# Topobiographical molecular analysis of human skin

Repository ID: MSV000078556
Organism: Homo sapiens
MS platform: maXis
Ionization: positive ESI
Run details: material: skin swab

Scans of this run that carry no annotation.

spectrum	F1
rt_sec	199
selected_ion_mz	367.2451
# mz	I(rel) (%)
105.0715	10
161.0591	6
171.1025	6
185.1163	12
189.0703	14
194.0928	6
195.1002	19
205.1176	6
217.0705	6
240.0839	7
251.1268	47
252.1293	8
275.1954	7
291.1571	8
293.1357	7
309.1658	27
321.1133	6
331.1986	9
349.1992	10
351.1813	7
365.1344	100
365.1917	34

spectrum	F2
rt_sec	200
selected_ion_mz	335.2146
# mz	I(rel) (%)
105.0342	32
105.0715	26
134.0487	25
144.1065	27
149.0588	100
150.0637	47
153.0806	25
171.1077	25
173.0927	29
174.0384	32
193.0748	38
207.1130	28
219.1495	29
220.1249	31
221.0752	44
233.1186	25
264.1144	26
279.1196	25
299.1813	38
302.6823	28
315.1930	28
333.1685	49

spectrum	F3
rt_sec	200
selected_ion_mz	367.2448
# mz	I(rel) (%)
99.0421	8
109.0667	9
153.0880	8
185.1149	6
190.1216	7
221.1171	6
227.1179	6
243.0990	11
250.1412	6
251.1242	49
252.1339	15
270.1262	10
291.1586	12
293.1373	7
309.1700	22
310.1754	8
324.2337	6
329.1761	8
347.1632	7
365.1346	100
365.1940	27
365.2358	8

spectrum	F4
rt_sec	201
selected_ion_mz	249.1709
# mz	I(rel) (%)
105.0694	58
141.0934	61
148.1153	64
149.0581	67
160.0538	61
164.0962	61
171.1077	100
173.0926	67
175.0681	67
175.1365	64
179.0765	64
182.1065	78
185.0267	67
186.0830	72
189.0921	61
191.1145	64
212.1421	75
215.0859	64
223.1589	69
226.0942	69
229.1378	61
233.0745	61

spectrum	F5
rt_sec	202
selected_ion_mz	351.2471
# mz	I(rel) (%)
112.0879	27
122.0375	26
152.9650	26
162.0573	24
172.1157	30
178.0748	25
180.0943	27
185.1195	28
192.1227	24
201.1051	32
210.0678	29
215.1121	26
235.0911	63
236.0938	24
238.0824	24
292.1283	27
293.1349	70
293.1803	47
298.1504	28
317.1689	56
349.1595	96
349.1965	100

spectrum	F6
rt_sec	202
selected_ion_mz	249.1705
# mz	I(rel) (%)
123.1174	77
125.0953	66
128.0627	60
151.1164	60
157.0968	60
158.9640	69
160.9935	60
161.1348	66
177.0495	74
191.0687	69
192.0676	74
193.1024	77
195.1080	60
206.0670	66
209.0346	94
214.0753	60
215.0655	60
217.0470	60
220.0924	60
230.1122	74
231.0935	69
247.1283	100

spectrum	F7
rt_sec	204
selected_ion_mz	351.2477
# mz	I(rel) (%)
109.0622	25
119.0838	25
127.0746	25
134.0488	28
135.0775	26
141.0912	26
162.0928	28
191.0607	29
192.1136	25
209.0519	25
217.1562	28
219.1348	28
232.0921	28
235.0928	100
263.1606	32
277.1041	39
293.1315	51
297.2209	34
307.1365	43
333.2044	77
349.1646	35
349.1996	79

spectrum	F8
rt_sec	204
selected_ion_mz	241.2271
# mz	I(rel) (%)
95.0876	42
105.0319	32
109.0650	32
121.0980	35
123.1131	40
133.1043	35
146.0824	36
153.0856	58
163.0761	100
177.0918	33
187.0853	40
207.1016	35
207.1369	62
209.1510	57
213.0844	35
218.0618	39
219.0583	43
220.0880	37
225.1514	46
229.7746	39
232.1224	36
239.1255	43

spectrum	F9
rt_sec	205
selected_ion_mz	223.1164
# mz	I(rel) (%)
101.0228	51
105.0356	100
123.0434	59
125.0208	51
126.0612	68
139.0767	59
143.0844	62
149.0921	54
152.0483	51
160.0815	68
182.0663	78
182.9850	57
187.1260	57
189.1195	57
204.0824	70
204.1136	65
205.0863	54
205.1247	73
207.0385	57
207.1319	95
215.0713	57
221.0935	73

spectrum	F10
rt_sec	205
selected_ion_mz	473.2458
# mz	I(rel) (%)
95.0853	51
105.0348	56
107.0845	58
123.0081	51
137.0930	53
143.0867	53
149.0193	100
181.0491	51
213.0960	56
215.1063	51
223.1382	60
263.1039	53
299.1744	60
303.0802	60
311.1343	72
332.0748	58
340.2553	58
357.1140	56
372.1152	70
391.6763	60
435.2139	56
465.6710	58

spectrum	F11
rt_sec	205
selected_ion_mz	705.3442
# mz	I(rel) (%)
137.0615	4
140.0472	14
153.0554	6
155.0723	4
171.0635	5
181.0493	100
182.0513	8
199.0576	13
327.1583	5
343.1016	29
344.1049	9
365.1365	5
366.1265	4
367.1954	4
391.2057	5

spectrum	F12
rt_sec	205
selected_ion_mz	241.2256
# mz	I(rel) (%)
88.0189	9
101.0608	15
109.1030	12
111.0452	10
113.0563	7
118.0423	6
129.0576	15
141.0195	10
145.1083	7
167.0009	8
183.1068	15
185.0100	9
201.1116	100
204.1420	10
209.1487	13
216.0464	7
220.0858	9
223.0965	12
225.1482	12
229.0903	56
233.1096	7
239.0665	8

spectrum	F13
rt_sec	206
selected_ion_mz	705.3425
# mz	I(rel) (%)
137.0589	16
140.0465	22
153.0533	18
163.0756	19
181.0497	100
182.0547	15
199.0579	15
219.1032	33
221.1184	19
307.0704	13
327.1556	17
343.1014	31
345.1042	11
365.1286	17
366.1474	12
367.1799	19
386.2373	14
403.2309	11
428.2625	13
434.2538	11
464.9460	11
538.1936	16

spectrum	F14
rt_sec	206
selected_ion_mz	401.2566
# mz	I(rel) (%)
101.0609	12
109.0647	12
111.0435	12
129.0548	7
136.0518	8
147.0356	7
151.0408	10
155.1069	8
185.1167	8
201.1113	100
202.1146	9
203.1319	8
221.1112	11
223.0932	8
231.0713	8
249.1106	23
284.0750	8
303.0829	10
367.2401	9
373.1634	8
383.1461	9
385.2303	10

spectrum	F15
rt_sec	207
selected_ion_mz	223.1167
# mz	I(rel) (%)
91.0592	40
103.0513	40
109.0294	45
119.0821	64
121.0636	87
125.1008	42
133.1001	100
137.0953	55
139.0766	55
140.9966	45
149.0958	87
151.1118	83
157.0345	47
161.0944	87
163.0231	40
171.0738	40
175.1470	42
180.0569	43
187.1069	75
190.0996	40
204.1334	42
207.1429	75

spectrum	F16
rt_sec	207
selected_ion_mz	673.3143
# mz	I(rel) (%)
93.0335	4
126.0606	5
131.0870	4
137.0601	19
151.0392	100
152.0417	10
163.0757	5
169.0494	14
175.0811	5
181.0489	25
295.0791	9
295.1405	5
313.0910	89
314.0966	13
315.0964	6
327.1556	13
328.1603	5
331.1530	7
343.1016	11

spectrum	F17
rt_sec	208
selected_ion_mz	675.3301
# mz	I(rel) (%)
137.0594	8
151.0391	100
152.0414	10
169.0496	19
181.0485	7
189.0940	5
221.1174	5
277.0799	4
295.0818	7
295.1322	6
313.0916	85
314.0958	7
315.1022	5
327.1594	12
337.1022	7
345.1656	6
351.2098	4
365.1350	9

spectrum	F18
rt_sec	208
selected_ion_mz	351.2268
# mz	I(rel) (%)
127.0388	22
135.0866	19
139.0398	19
151.0797	19
154.1256	25
155.0352	19
156.0419	20
161.1019	18
167.0701	19
170.0520	30
171.0663	46
183.0683	18
194.1231	19
209.1279	18
219.0699	18
225.1100	49
226.1268	20
256.0308	19
256.1294	25
290.1604	24
349.1629	36
349.1996	100

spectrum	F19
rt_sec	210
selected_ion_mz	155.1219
# mz	I(rel) (%)
91.0536	7
92.0618	4
93.0688	11
95.0498	7
95.0854	100
96.0896	10
99.0425	12
99.0795	7
100.0797	6
107.0854	10
109.0658	6
109.1013	88
110.1060	15
111.0546	4
113.0592	14
113.0956	6
117.0722	7
119.0857	24
127.1115	19
137.0961	30
142.0539	4
153.0935	7

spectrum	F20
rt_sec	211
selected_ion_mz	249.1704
# mz	I(rel) (%)
105.0694	53
107.0886	67
109.0626	61
119.0815	56
142.0800	72
163.0688	83
165.0323	58
167.0666	64
167.1077	64
169.1224	64
181.0776	69
209.1150	61
221.0727	61
224.0955	81
229.0753	100
231.0723	61
231.0995	56
237.0863	58
246.0292	56
246.0666	56
247.0874	67
247.1320	75

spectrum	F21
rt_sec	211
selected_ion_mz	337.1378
# mz	I(rel) (%)
105.0673	10
119.0837	10
131.0829	11
137.1023	10
145.1039	11
159.0341	13
171.1181	11
176.1431	11
187.1150	10
192.0924	20
201.0890	10
206.1668	10
225.1295	10
231.1327	11
242.0874	11
244.1056	10
250.1160	12
270.0934	11
275.0766	10
317.1020	13
335.1415	13
335.1816	100

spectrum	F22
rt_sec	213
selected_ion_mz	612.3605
# mz	I(rel) (%)
107.0487	18
115.0373	24
133.0507	20
147.0813	13
150.0774	18
181.0570	9
203.0673	10
259.0811	10
267.1538	9
283.1690	100
284.1719	13
295.1034	19
301.1791	9
307.1702	34
308.1707	13
337.1167	17
349.1760	22
361.1806	11
362.1754	10
379.1888	14
433.2197	15
463.2299	8

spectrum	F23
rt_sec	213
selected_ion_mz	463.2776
# mz	I(rel) (%)
107.0486	71
131.0487	44
133.0656	13
145.0595	14
147.0813	17
173.0599	18
173.0953	15
184.0920	13
187.1132	18
269.1009	14
283.1684	63
305.1445	14
307.1692	100
308.1745	34
331.1780	15
345.1813	14
349.1811	86
350.1830	21
373.1777	42
374.1902	17
391.1877	35
409.1967	36

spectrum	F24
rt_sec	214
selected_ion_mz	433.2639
# mz	I(rel) (%)
107.0487	38
108.0523	12
115.0394	15
117.0679	12
121.0642	13
131.0505	16
133.0613	13
147.0796	13
157.0645	18
171.0816	15
173.0963	14
184.0901	15
187.1093	23
233.0786	16
251.1233	14
305.1605	17
307.1675	100
308.1736	32
349.1805	35
361.1784	18
379.2068	16
379.2466	13

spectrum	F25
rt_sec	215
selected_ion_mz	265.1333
# mz	I(rel) (%)
103.0501	9
104.0595	7
115.0554	29
117.0708	12
128.0623	16
145.0641	14
147.0462	9
155.0607	7
173.0596	100
174.0636	19
187.1124	7
190.0634	52
191.0636	19
203.0676	17
204.0746	7
205.0868	91
206.0871	12
207.0948	7
217.0853	57
218.0876	9
223.0943	23
235.0978	13

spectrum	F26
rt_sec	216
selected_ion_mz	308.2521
# mz	I(rel) (%)
122.0615	100
125.0952	24
136.0756	45
165.9788	16
179.1327	16
180.1333	25
183.0989	22
191.1397	17
192.1372	59
209.0804	15
215.0976	16
220.9191	17
233.1535	34
245.0510	18
273.1845	21
275.1994	20
289.1627	17
290.2108	33
291.1950	22
292.1886	30
298.1539	18
299.1401	18

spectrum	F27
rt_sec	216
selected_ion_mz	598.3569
# mz	I(rel) (%)
98.9847	8
109.0668	8
124.9995	16
170.1234	9
177.1103	12
184.0720	100
197.0458	8
207.0680	8
223.0795	8
225.0789	8
230.0700	8
241.1140	8
255.1568	8
307.0949	8
313.1419	8
325.1223	8
353.2090	8
367.2473	9
462.7195	8
482.2844	9
571.1667	8
595.3393	10

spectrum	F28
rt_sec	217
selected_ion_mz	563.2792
# mz	I(rel) (%)
165.0732	9
176.0086	8
189.0840	9
195.1218	8
249.1092	22
250.1100	12
291.1911	10
323.1366	8
335.1845	25
336.1878	8
337.1054	100
337.1906	20
338.1076	26
339.1742	11
365.1395	10
410.1800	8
451.2223	9
489.3665	8
499.5042	8
507.5038	11
509.4900	8
561.2667	9

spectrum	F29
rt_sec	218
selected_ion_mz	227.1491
# mz	I(rel) (%)
105.0673	12
107.0834	21
115.0550	13
117.0678	14
119.0882	19
126.0581	10
127.0794	9
135.1158	42
137.1325	18
145.0997	37
149.0603	11
151.1094	24
163.1101	100
169.1219	14
173.1267	13
181.1217	59
182.1190	10
191.1180	11
191.1452	21
209.1154	79
209.1508	16
225.1492	13

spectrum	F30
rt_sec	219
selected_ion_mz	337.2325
# mz	I(rel) (%)
95.0658	54
106.0376	50
109.0999	59
110.0678	48
148.1200	48
155.0970	50
160.9959	50
181.0855	50
194.0760	57
203.0723	50
207.1013	78
219.1362	48
229.0817	48
232.0646	50
237.1107	50
239.0681	63
302.1945	54
317.1656	52
319.1090	50
335.1435	98
335.1811	100
335.2285	91

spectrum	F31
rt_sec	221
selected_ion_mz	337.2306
# mz	I(rel) (%)
91.8864	31
110.9729	26
115.0543	30
147.0837	26
179.1030	26
183.1032	42
186.0964	27
193.0884	34
197.0847	29
197.1126	29
222.0938	27
223.1261	27
235.0882	29
255.0708	34
255.1629	27
257.1455	27
277.1414	35
301.1797	34
309.1539	27
319.1922	51
320.1897	44
335.1818	100

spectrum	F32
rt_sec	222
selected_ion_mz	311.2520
# mz	I(rel) (%)
123.0824	17
125.0938	15
133.1025	17
149.0943	15
151.1085	15
169.0876	15
193.1561	71
194.1621	17
195.1385	16
199.1484	15
207.1360	15
211.1684	100
212.1748	19
217.1597	17
233.1888	23
235.1693	16
239.1800	15
275.1986	37
276.2027	26
293.2109	44
294.2101	22
309.2061	22

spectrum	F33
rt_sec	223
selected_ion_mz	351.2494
# mz	I(rel) (%)
93.0699	11
125.1008	11
151.1065	10
152.0735	11
179.1189	11
189.1303	13
193.0635	10
212.1101	12
219.1022	20
221.1081	10
222.1056	10
244.0900	10
253.1153	10
255.0327	11
269.1269	11
277.1215	11
282.0118	11
317.2153	10
318.1507	11
333.1624	11
349.1589	27
349.1979	100

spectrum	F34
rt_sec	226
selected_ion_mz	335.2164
# mz	I(rel) (%)
107.0885	42
113.0604	39
125.0808	36
125.1008	33
138.0678	36
143.1057	36
149.0586	100
153.0879	34
155.0697	36
194.0751	41
199.1417	38
212.0928	38
217.0879	39
237.1475	38
258.1253	39
297.0766	38
315.2352	39
318.2182	34
320.1506	38
323.0602	34
323.1460	36
333.1691	48

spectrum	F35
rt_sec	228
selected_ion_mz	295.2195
# mz	I(rel) (%)
97.0615	6
107.0841	9
127.1115	17
135.1182	10
149.1007	6
149.1294	7
153.0966	9
155.1071	12
183.1362	12
184.1434	9
189.1349	6
191.1058	16
199.1486	8
203.1433	11
209.1177	100
210.1175	10
241.1614	7
259.1712	7
275.2021	7
277.1805	35
285.0656	6
293.1716	17

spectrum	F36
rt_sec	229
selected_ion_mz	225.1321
# mz	I(rel) (%)
99.0453	45
107.0851	49
115.0118	47
123.0721	45
126.8393	55
127.0757	76
129.0388	45
135.1190	49
148.0838	49
149.0603	78
164.1192	47
188.0874	51
189.0922	61
193.1024	84
205.0806	57
207.0586	71
207.1365	80
208.0899	53
209.1600	100
213.0524	53
223.0950	80
223.1332	69

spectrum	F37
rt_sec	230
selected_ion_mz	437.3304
# mz	I(rel) (%)
105.0319	36
137.0920	20
147.0814	22
177.0264	20
183.0926	20
185.1194	23
195.1070	32
210.0621	19
221.0699	20
233.0746	27
237.1415	23
242.9824	21
251.1604	31
263.1007	20
279.1279	20
289.1792	29
291.1403	21
370.2598	23
377.2085	20
435.1732	22
435.2355	88
435.2640	100

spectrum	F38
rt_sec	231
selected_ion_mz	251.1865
# mz	I(rel) (%)
97.0634	25
99.0445	23
105.0354	38
105.0674	18
120.0774	27
123.0831	21
131.0795	21
135.1213	23
141.0935	19
160.9912	19
186.0830	19
196.1257	19
203.1461	19
209.1208	21
209.1409	26
222.0939	20
224.1640	25
231.1130	19
233.1511	41
240.1332	23
249.1446	100
249.2113	19

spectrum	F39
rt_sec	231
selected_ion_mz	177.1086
# mz	I(rel) (%)
96.9929	7
104.0407	8
104.9594	5
105.0331	100
106.0367	10
107.0824	6
116.9991	4
123.0433	25
124.0479	6
127.0085	5
133.1008	4
143.0748	5
145.1011	6
147.0365	5
148.1225	8
153.0634	6
161.9890	6
165.0425	5
175.1470	20

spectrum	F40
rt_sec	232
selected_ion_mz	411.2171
# mz	I(rel) (%)
105.0361	5
125.0947	6
217.0839	100
218.0866	13
223.0792	12
341.2241	5
359.1058	4
409.2401	4

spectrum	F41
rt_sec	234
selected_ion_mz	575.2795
# mz	I(rel) (%)
101.9722	10
225.1266	9
245.1412	16
249.1390	11
261.1099	44
262.1120	11
267.1521	14
281.1678	9
317.2153	8
336.2145	15
337.1033	100
338.1043	36
350.2130	8
365.1365	12
366.1373	8
451.2348	8
458.2137	10
486.3272	11
491.5548	9
496.7526	8
501.3187	8
543.2748	8

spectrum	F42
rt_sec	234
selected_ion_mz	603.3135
# mz	I(rel) (%)
103.0634	7
113.0774	6
133.0790	6
147.0765	6
163.0459	6
167.0641	6
167.1129	6
209.0834	7
261.1069	14
262.1148	7
265.1784	7
273.1804	6
293.0023	6
301.2000	7
365.1331	100
365.1885	8
365.2234	6
366.1383	35
367.1430	6
367.2034	13
414.1681	6
531.7505	6

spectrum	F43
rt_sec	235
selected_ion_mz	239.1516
# mz	I(rel) (%)
105.0339	55
105.0673	5
107.0392	6
107.0865	6
115.0544	5
116.9302	5
135.0894	5
137.0930	6
139.1118	6
159.1169	5
163.0754	100
163.1323	5
164.0790	26
164.1228	5
165.0786	5
172.9933	6
185.1240	5
192.0979	6
200.2009	5
219.1111	6
221.2354	5
226.0942	5

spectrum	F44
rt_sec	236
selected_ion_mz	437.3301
# mz	I(rel) (%)
95.0833	18
203.1035	19
209.1178	23
211.0912	18
229.1126	17
235.1706	18
249.1452	23
255.0836	21
269.0291	17
275.1260	17
338.1787	18
342.1833	24
353.1532	18
355.1738	19
356.0700	17
369.1852	17
383.1989	23
384.2702	17
417.2775	19
419.2363	17
435.2331	100
435.2739	81

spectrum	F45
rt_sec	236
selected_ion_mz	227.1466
# mz	I(rel) (%)
104.8880	38
105.0334	52
115.0394	38
119.9488	39
123.0830	33
129.0816	45
136.0821	38
143.0105	39
149.0629	83
150.1354	35
163.1500	35
167.1077	70
173.0534	36
173.0822	39
173.1397	56
183.1355	42
204.0908	41
207.1376	100
209.1209	36
209.1485	52
218.1203	35
225.0788	38

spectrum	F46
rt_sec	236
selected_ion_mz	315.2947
# mz	I(rel) (%)
105.0322	25
139.0789	5
139.1118	6
140.9258	5
140.9966	5
149.0599	100
150.0642	11
152.0784	6
155.1044	5
156.1462	5
176.1061	5
197.8139	5
211.9075	5
212.2020	98
213.2064	37
217.0821	5
232.1858	7
233.1564	6
262.1951	5
265.1849	5
277.1779	9
295.2238	6

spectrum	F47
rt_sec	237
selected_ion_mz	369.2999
# mz	I(rel) (%)
109.0646	9
121.1013	7
153.0898	9
159.0316	7
171.0972	7
176.1562	7
189.1249	9
197.0903	8
208.1356	8
210.1283	8
210.1513	9
233.1199	13
241.1941	15
251.0949	8
267.1577	9
274.0881	17
277.2223	10
349.1144	8
350.1517	7
352.2458	13
367.1707	17
367.2101	100

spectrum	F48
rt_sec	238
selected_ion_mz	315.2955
# mz	I(rel) (%)
105.0332	21
111.0504	6
113.0583	7
127.0755	7
131.0818	6
135.1143	6
137.0976	7
149.0599	100
150.0626	10
155.1044	6
156.9946	6
161.1347	6
183.1221	6
185.1132	7
212.2003	24
219.0935	10
246.0853	6
267.0857	6
277.1514	6
278.1155	6
313.1620	8
313.2253	7

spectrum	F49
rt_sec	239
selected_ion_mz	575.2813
# mz	I(rel) (%)
116.9991	6
145.0676	6
178.9975	10
215.1325	7
261.1096	35
262.1109	12
267.1540	7
279.0979	6
311.0588	9
315.1172	6
318.1793	6
337.1042	100
337.2012	6
338.1074	16
339.1059	7
340.0721	6
358.0794	11
439.2985	6
461.2577	6
485.3257	6
537.3314	7
538.3458	8

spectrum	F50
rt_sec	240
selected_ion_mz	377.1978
# mz	I(rel) (%)
95.0465	6
99.0448	5
105.0330	13
108.0909	5
165.0898	7
179.0066	8
183.9168	7
195.0330	5
209.0633	5
215.0597	5
231.1117	6
238.0855	8
258.1006	100
260.1194	6
295.0845	15
297.2345	6
298.9200	7
343.2731	6
361.2394	6
375.2125	18
375.2554	8
377.1973	13

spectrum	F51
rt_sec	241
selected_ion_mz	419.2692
# mz	I(rel) (%)
120.0446	8
157.0865	8
171.1013	9
175.0944	10
213.1087	26
227.1271	48
231.1226	63
232.1269	20
245.1377	100
246.1411	15
261.1108	10
262.1436	9
304.1402	9
361.1871	12
367.2448	13
381.1761	11
383.2049	43
384.2106	9
386.2213	9
401.2192	65
402.2185	16
417.2221	16

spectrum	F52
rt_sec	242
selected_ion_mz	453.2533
# mz	I(rel) (%)
111.0809	9
135.0820	9
139.0555	9
141.1170	9
142.0800	9
179.0711	10
225.1086	9
236.0496	9
239.0405	9
261.1102	18
295.1674	11
306.2173	9
309.1648	12
325.1544	9
335.1824	18
351.2106	14
433.2041	12
434.2129	13
435.2115	11
439.1443	9
450.2571	11
451.2644	100

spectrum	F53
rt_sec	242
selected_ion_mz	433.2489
# mz	I(rel) (%)
111.0457	30
127.0742	40
131.0841	27
137.0948	30
155.0693	93
173.0821	41
181.1311	28
227.1266	63
243.1227	89
246.1389	35
259.1599	28
261.1124	33
288.1487	28
305.1814	39
312.1679	32
360.2592	34
361.2156	42
377.2319	30
389.1806	92
413.2144	74
431.2473	57
433.2533	100

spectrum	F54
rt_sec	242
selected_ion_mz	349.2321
# mz	I(rel) (%)
105.0347	53
106.0356	53
121.0313	63
139.0766	53
145.1011	58
149.1794	63
155.1060	100
156.1338	56
157.1292	56
169.1315	51
171.1129	53
189.1249	53
221.1555	60
258.0998	53
258.8446	60
262.0406	58
266.2156	56
269.1749	65
284.1362	70
293.2095	56
294.1265	67
311.2201	74

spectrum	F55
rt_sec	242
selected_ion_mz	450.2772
# mz	I(rel) (%)
111.0425	12
112.9907	6
113.0553	6
155.0703	12
165.0834	6
173.0822	6
189.1304	6
207.1043	6
221.1112	6
247.1532	9
261.1112	8
276.1461	6
309.1657	10
323.1640	8
335.1749	7
377.1977	8
393.2317	7
413.2167	11
431.2523	13
433.2051	100
434.2104	17
435.2091	12

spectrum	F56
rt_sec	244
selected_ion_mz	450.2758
# mz	I(rel) (%)
107.0866	42
163.1197	23
225.1124	21
227.1287	59
227.1629	22
228.1362	21
245.1404	31
247.1409	21
247.2034	22
250.1193	21
253.0586	25
286.1240	21
307.1855	35
309.1680	41
335.1830	47
393.2243	37
413.2196	100
415.2115	26
431.2280	29
433.2157	62
434.1978	36
434.2680	23

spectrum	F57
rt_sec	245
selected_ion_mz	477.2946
# mz	I(rel) (%)
105.0335	36
106.0359	5
117.0905	20
163.0757	100
164.0787	11
239.1280	68
240.1311	12

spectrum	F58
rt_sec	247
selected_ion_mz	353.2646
# mz	I(rel) (%)
125.0987	22
127.0791	18
149.0655	21
149.1335	18
155.1244	21
163.0740	20
181.0884	18
185.1323	34
195.0983	18
211.0287	21
219.1849	20
231.0755	18
242.1031	25
247.0972	18
255.2014	20
264.1501	20
291.0827	18
293.1217	24
304.1613	20
312.7200	19
334.0490	18
351.2151	100

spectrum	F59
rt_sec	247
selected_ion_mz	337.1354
# mz	I(rel) (%)
105.0708	31
107.0876	26
121.0993	23
126.0590	27
127.1127	23
132.0878	23
141.1219	27
150.9821	26
165.0938	23
171.1000	29
194.0929	28
205.1234	28
237.1539	27
241.0771	29
277.1682	32
281.0581	26
308.1587	26
311.0696	24
317.6655	29
319.1997	28
335.1841	100
335.2157	68

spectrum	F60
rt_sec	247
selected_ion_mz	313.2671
# mz	I(rel) (%)
95.0485	6
105.0355	16
109.1021	7
111.0791	8
119.0896	9
133.1020	9
137.0919	7
149.0605	100
149.0956	8
155.0699	9
155.0885	6
155.1080	12
161.1315	8
165.1308	8
173.1216	9
177.1291	6
249.2203	7
275.1989	9
277.2166	38
278.2195	16
279.2155	7
295.2236	20

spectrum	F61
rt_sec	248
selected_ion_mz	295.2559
# mz	I(rel) (%)
107.0877	8
121.1015	11
125.0975	19
133.1026	8
135.1167	21
151.1135	11
159.1151	8
161.1350	11
163.1126	9
165.1264	13
171.1014	9
177.0865	10
177.1261	10
179.1463	12
189.1104	9
195.1338	11
231.2117	9
241.1946	10
259.2047	20
277.2157	100
278.2192	12
293.2119	8

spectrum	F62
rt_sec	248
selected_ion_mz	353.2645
# mz	I(rel) (%)
111.0610	10
113.0246	11
119.0851	9
123.1162	9
127.1149	9
135.0821	10
165.0971	9
165.1229	9
184.0004	9
189.0950	9
189.1163	9
197.1156	11
232.1709	10
273.1346	9
281.1480	9
301.2250	11
316.2212	9
320.1509	11
333.2023	10
334.1897	10
351.1648	10
351.2133	100

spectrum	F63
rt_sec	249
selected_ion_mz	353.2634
# mz	I(rel) (%)
93.0662	13
99.0856	14
100.0459	15
119.0490	14
140.1409	13
151.0724	14
151.1115	18
157.1043	13
177.1246	18
209.1165	22
209.1553	13
223.1857	14
230.7430	15
251.0887	17
253.2104	14
258.1031	13
265.0717	14
342.7649	13
345.1766	15
346.1748	15
351.1781	17
351.2148	100
